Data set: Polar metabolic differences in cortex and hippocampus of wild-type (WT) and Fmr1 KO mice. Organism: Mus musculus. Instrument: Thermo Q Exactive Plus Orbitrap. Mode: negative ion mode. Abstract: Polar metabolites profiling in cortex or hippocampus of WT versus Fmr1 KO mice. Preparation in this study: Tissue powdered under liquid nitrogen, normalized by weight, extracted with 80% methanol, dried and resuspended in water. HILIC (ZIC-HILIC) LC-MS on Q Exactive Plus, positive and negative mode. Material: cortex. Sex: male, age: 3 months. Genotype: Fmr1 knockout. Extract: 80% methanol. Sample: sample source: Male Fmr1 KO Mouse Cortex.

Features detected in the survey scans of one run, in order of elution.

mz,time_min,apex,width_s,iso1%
193.035,10.05,7.0e4,16,-
284.023,10.05,6.3e4,10,-
148.006,10.05,4.5e4,11,-
398.956,10.05,8.6e4,7,-
237.902,10.05,6.7e4,14,-
325.520,10.07,3.0e5,23,-
323.029,10.07,2.3e5,17,-
263.475,10.07,1.9e5,16,25
219.036,10.07,9.4e4,11,-
528.960,10.07,8.6e4,16,-
226.996,10.07,8.2e4,15,-
529.957,10.07,7.7e4,15,-
97.028,10.07,5.6e4,23,-
397.080,10.07,5.3e4,16,-
139.006,10.07,5.1e4,6,-
369.977,10.07,4.3e4,11,-
384.985,10.07,3.5e4,14,-
327.309,10.07,3.4e4,9,-
280.014,10.07,3.2e4,16,-
259.013,10.07,3.1e4,14,-
357.071,10.07,2.4e5,17,11
340.203,10.07,3.4e4,17,-
298.046,10.07,3.3e4,16,-
285.019,10.09,2.1e5,10,-
329.022,10.09,2.0e5,14,12
141.018,10.09,1.8e5,17,-
99.008,10.09,1.6e5,19,-
568.056,10.09,1.5e5,14,-
367.105,10.09,1.4e5,9,24
234.914,10.09,1.3e5,13,-
308.978,10.09,8.9e4,11,-
359.032,10.09,8.5e4,15,-
159.029,10.09,8.1e4,20,-
252.924,10.09,8.0e4,13,-
175.946,10.09,6.5e4,14,-
280.068,10.09,5.4e4,14,-
156.935,10.09,4.6e4,10,-
379.069,10.09,4.4e4,12,-
203.067,10.09,4.4e4,9,-
236.988,10.09,4.3e4,20,-
545.969,10.09,3.7e4,19,-
708.022,10.09,3.6e4,9,-
312.464,10.09,3.6e4,10,-
141.263,10.09,3.5e4,7,-
76.970,10.09,3.3e4,6,-
482.103,10.10,2.5e5,20,-
299.015,10.10,1.5e5,18,-
283.030,10.10,6.9e4,15,-
366.109,10.10,4.1e4,10,-
453.021,10.10,3.5e4,18,-
397.068,10.10,2.9e4,16,-
282.021,10.12,3.0e5,13,24
201.038,10.12,1.9e5,16,-
359.120,10.12,1.5e5,13,15
78.959,10.12,1.4e5,6,-
137.033,10.12,9.4e4,20,-
593.124,10.12,8.8e4,7,-
112.039,10.12,8.5e4,42,-
362.997,10.12,7.4e4,7,-
235.013,10.12,7.4e4,16,-
211.001,10.12,7.4e4,20,-
323.079,10.12,6.8e4,12,-
221.012,10.12,6.1e4,6,-
609.089,10.12,5.4e4,13,-
136.949,10.12,4.6e4,11,-
542.928,10.12,4.6e4,7,-
421.104,10.12,3.9e4,16,-
256.917,10.12,3.5e4,10,-
404.068,10.12,2.9e4,11,-
503.093,10.12,3.0e5,12,17
272.000,10.12,2.8e5,15,14
317.099,10.12,1.6e5,14,-
480.973,10.12,6.1e4,11,-
285.052,10.12,5.2e4,26,-
643.026,10.12,4.7e4,13,-
569.057,10.12,3.5e4,11,-
522.043,10.12,3.4e4,17,-
394.068,10.14,2.6e5,13,-
189.051,10.14,2.4e5,17,-
303.102,10.14,2.0e5,25,-
170.996,10.14,1.4e5,63,-
285.090,10.14,1.2e5,26,-
162.048,10.14,1.2e5,16,-
587.031,10.14,9.6e4,10,-
623.135,10.14,7.4e4,7,-
540.994,10.14,7.4e4,13,-
205.052,10.14,6.5e4,17,-
154.086,10.14,6.4e4,307,-
175.115,10.14,4.7e4,9,-
126.055,10.14,4.1e4,9,-
232.046,10.14,4.0e4,7,-
107.049,10.14,4.0e4,9,-
565.108,10.14,3.9e4,7,-
303.117,10.14,3.7e4,9,-
240.547,10.14,3.6e4,19,-
372.039,10.14,3.5e4,3,-
302.915,10.14,3.4e4,10,-
199.097,10.14,3.2e4,6,-
226.035,10.14,1.9e5,26,-
668.149,10.14,6.3e4,13,-
310.008,10.14,3.1e4,9,-
361.008,10.14,2.9e4,11,-
107.035,10.16,3.0e5,6,-
461.028,10.16,2.9e5,26,-
742.070,10.16,2.2e5,24,27
123.044,10.16,1.9e5,105,-
75.007,10.16,1.9e5,26,-
241.083,10.16,1.4e5,26,19
425.006,10.16,1.2e5,26,25
533.103,10.16,1.1e5,14,20
373.035,10.16,1.0e5,10,-
111.019,10.16,9.2e4,21,-
155.045,10.16,8.4e4,33,-
225.061,10.16,8.4e4,17,-
91.029,10.16,8.1e4,7,-
113.023,10.16,7.9e4,23,-
129.038,10.16,7.7e4,36,-
75.771,10.16,7.3e4,26,-
177.040,10.16,6.0e4,14,-
74.992,10.16,4.5e4,13,-
282.963,10.16,4.3e4,10,-
318.990,10.16,3.7e4,17,-
94.029,10.16,3.3e4,10,-
283.273,10.16,3.3e4,20,-
520.996,10.16,3.1e4,7,-
286.070,10.17,1.0e5,26,-
601.245,10.17,1.0e5,27,34
643.291,10.17,9.8e4,30,-
328.937,10.17,7.0e4,21,-
422.088,10.17,5.7e4,13,-
390.955,10.17,5.2e4,15,-
685.007,10.17,5.1e4,19,-
531.087,10.17,5.0e4,8,-
421.066,10.17,3.0e4,19,-
214.035,10.19,1.3e5,14,-
576.091,10.19,1.3e5,11,-
349.054,10.19,8.3e4,36,-
444.091,10.19,7.2e4,13,-
406.183,10.19,4.4e4,18,-
152.001,10.19,4.3e4,13,-
93.016,10.19,3.0e4,7,-
536.069,10.19,2.5e5,19,-
460.028,10.19,2.1e5,17,-
444.019,10.19,1.2e5,26,-
620.021,10.19,1.1e5,21,-
289.116,10.19,9.0e4,17,-
345.040,10.19,8.6e4,17,-
309.507,10.19,8.5e4,11,-
262.963,10.19,8.3e4,20,-
462.031,10.19,4.6e4,26,-
475.087,10.19,3.1e4,27,-
152.985,10.21,1.7e5,11,-
482.010,10.21,1.2e5,23,-
465.151,10.21,8.6e4,15,-
97.149,10.21,4.5e4,7,-
570.243,10.21,3.0e4,9,-
629.276,10.22,2.2e5,28,-
400.994,10.24,5.8e4,15,-
147.048,10.24,5.7e4,17,-
423.023,10.24,5.2e4,21,-
537.073,10.24,4.4e4,19,-
227.165,10.24,3.0e4,6,-
393.008,10.24,1.1e5,20,-
314.019,10.24,3.2e4,14,-
481.051,10.26,1.7e5,18,24
121.518,10.26,5.9e4,13,-
137.060,10.26,3.4e4,7,-
440.029,10.26,7.8e4,21,-
597.271,10.26,3.1e4,17,-
725.110,10.28,2.1e5,16,21
380.016,10.28,1.9e5,27,-
182.996,10.28,1.3e5,17,-
150.041,10.28,7.2e4,16,-
80.964,10.28,6.4e4,23,-
219.051,10.28,4.3e4,10,-
282.085,10.29,1.9e5,19,15
630.279,10.29,7.8e4,30,-
644.295,10.29,3.5e4,32,-
121.040,10.31,2.8e5,39,-
115.075,10.31,2.7e5,83,-
615.260,10.31,1.9e5,30,36
145.050,10.31,1.8e5,6,-
92.024,10.31,1.1e5,6,-
182.045,10.31,9.5e4,23,-
163.061,10.31,7.0e4,13,-
186.989,10.31,6.1e4,30,-
519.995,10.31,5.6e4,20,-
129.042,10.31,5.2e4,23,-
151.539,10.31,5.2e4,14,-
81.044,10.31,4.7e4,22,-
747.092,10.31,4.6e4,6,-
579.987,10.31,4.4e4,24,-
126.055,10.31,3.0e4,6,-
90.513,10.31,2.9e4,13,-
381.061,10.31,3.5e4,26,-
545.150,10.31,2.9e4,14,-
200.056,10.33,1.4e5,23,-
356.388,10.33,1.3e5,13,-
569.239,10.33,9.0e4,25,-
362.032,10.33,8.3e4,10,-
